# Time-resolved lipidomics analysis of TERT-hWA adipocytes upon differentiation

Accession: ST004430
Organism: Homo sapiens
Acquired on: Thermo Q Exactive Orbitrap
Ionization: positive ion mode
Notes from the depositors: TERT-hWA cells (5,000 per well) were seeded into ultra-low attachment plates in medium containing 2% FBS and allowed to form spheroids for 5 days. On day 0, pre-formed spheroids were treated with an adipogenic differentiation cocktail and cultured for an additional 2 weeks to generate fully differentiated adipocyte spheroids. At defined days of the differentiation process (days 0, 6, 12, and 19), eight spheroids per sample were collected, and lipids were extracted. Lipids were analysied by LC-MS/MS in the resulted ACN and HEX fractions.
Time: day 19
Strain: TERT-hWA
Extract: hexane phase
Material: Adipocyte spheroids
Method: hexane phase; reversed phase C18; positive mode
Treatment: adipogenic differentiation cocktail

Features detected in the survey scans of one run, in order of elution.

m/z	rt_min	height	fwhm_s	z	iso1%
349.0604	32.34	1.2e5	641	-	-
267.1207	32.34	9.9e4	619	-	-
389.3464	32.34	5.6e4	24	-	-
434.7807	32.34	5.5e4	39	-	-
454.2933	32.34	4.8e4	29	-	-
311.2198	32.34	4.4e4	24	-	-
567.3219	32.38	1.5e5	641	1	42
391.1076	32.38	8.3e4	638	-	-
670.8380	32.38	7.1e4	185	-	-
588.5530	32.38	6.9e4	641	-	-
321.2055	32.38	5.3e4	71	-	-
398.8880	32.42	1.7e5	468	-	-
395.3565	32.42	1.4e5	1008	-	-
548.8291	32.42	1.2e5	177	-	-
442.3028	32.42	9.4e4	633	-	-
684.8040	32.42	8.3e4	169	-	-
563.8221	32.42	6.6e4	243	-	-
429.8441	32.42	6.0e4	18	-	-
752.7913	32.42	5.6e4	81	-	-
308.2072	32.42	5.5e4	42	-	-
291.8716	32.42	5.5e4	63	-	-
336.2021	32.42	5.0e4	50	-	-
322.1865	32.42	5.0e4	21	-	-
520.4370	32.42	4.8e4	16	-	-
548.3768	32.42	4.2e4	18	-	-
304.1757	32.42	4.2e4	26	-	-
284.2222	32.42	4.2e4	18	-	-
478.8445	32.47	2.2e5	259	-	-
369.8881	32.47	1.7e5	657	-	-
466.8756	32.47	1.6e5	431	-	-
573.8506	32.47	1.3e5	171	-	-
384.2081	32.47	9.8e4	662	-	-
554.1767	32.47	8.8e4	1070	-	-
253.1418	32.47	8.2e4	667	-	-
493.8945	32.47	5.6e4	211	-	-
293.1364	32.47	5.1e4	71	-	-
262.0507	32.51	1.9e5	362	-	-
350.9874	32.51	1.7e5	616	-	-
738.8259	32.51	5.1e4	39	-	-
432.2813	32.51	5.0e4	24	-	-
311.9294	32.56	2.3e5	238	-	-
269.2101	32.56	1.6e5	742	-	-
304.3002	32.56	7.5e4	473	-	-
362.7593	32.56	6.3e4	34	-	-
356.3890	32.56	5.7e4	16	-	-
365.1059	32.60	2.4e5	13	-	-
799.8316	32.60	2.4e5	11	-	-
731.8438	32.60	2.4e5	11	-	-
651.8675	32.60	2.3e5	13	-	-
833.8252	32.60	2.3e5	11	-	-
964.7846	32.60	2.2e5	8	-	-
896.7974	32.60	2.1e5	13	-	-
626.8452	32.60	2.1e5	13	-	-
558.8576	32.60	2.0e5	66	-	-
663.8568	32.60	1.9e5	11	-	-
694.8326	32.60	1.8e5	11	-	-
629.8631	32.60	1.7e5	11	-	-
680.8669	32.60	1.7e5	16	-	-
719.8553	32.60	1.6e5	13	-	-
315.1781	32.60	1.6e5	87	-	-
748.8546	32.60	1.5e5	13	-	-
413.8854	32.60	1.5e5	13	-	-
277.9105	32.60	1.4e5	21	-	-
787.8420	32.60	1.4e5	11	-	-
345.8979	32.60	1.3e5	19	-	-
855.8270	32.60	1.3e5	11	-	-
379.2497	32.60	1.3e5	13	-	-
762.8201	32.60	1.2e5	16	-	-
481.8732	32.60	1.2e5	11	-	-
816.8419	32.60	1.1e5	13	-	-
830.8084	32.60	1.1e5	8	-	-
488.9563	32.60	1.0e5	137	-	-
443.3348	32.60	9.8e4	79	-	-
898.7956	32.60	9.5e4	8	-	-
355.2816	32.60	9.2e4	66	-	-
313.2354	32.60	8.6e4	110	-	-
332.3314	32.60	8.5e4	66	-	-
368.4254	32.60	8.4e4	68	-	-
317.1942	32.60	7.2e4	100	-	-
271.1894	32.60	6.7e4	116	-	-
414.1836	32.60	6.7e4	134	-	-
952.8193	32.60	5.8e4	21	-	-
429.3193	32.60	5.5e4	42	-	-
402.3582	32.60	5.3e4	21	-	-
287.1471	32.60	5.2e4	58	-	-
765.8373	32.64	2.5e5	11	-	-
284.3314	32.64	2.3e5	16	-	-
703.3659	32.64	2.3e5	8	-	-
975.3155	32.64	2.2e5	8	2	119
257.1361	32.64	2.2e5	21	-	-
317.1152	32.64	2.0e5	45	-	-
901.8119	32.64	1.9e5	11	-	-
635.3780	32.64	1.8e5	8	-	-
1043.3034	32.64	1.7e5	8	2	97
1009.3099	32.64	1.6e5	8	-	-
1077.2965	32.64	1.6e5	8	-	-
969.7989	32.64	1.6e5	8	-	-
445.2887	32.64	1.4e5	8	-	-
1032.7721	32.64	1.4e5	11	-	-
474.9408	32.64	1.3e5	11	-	-
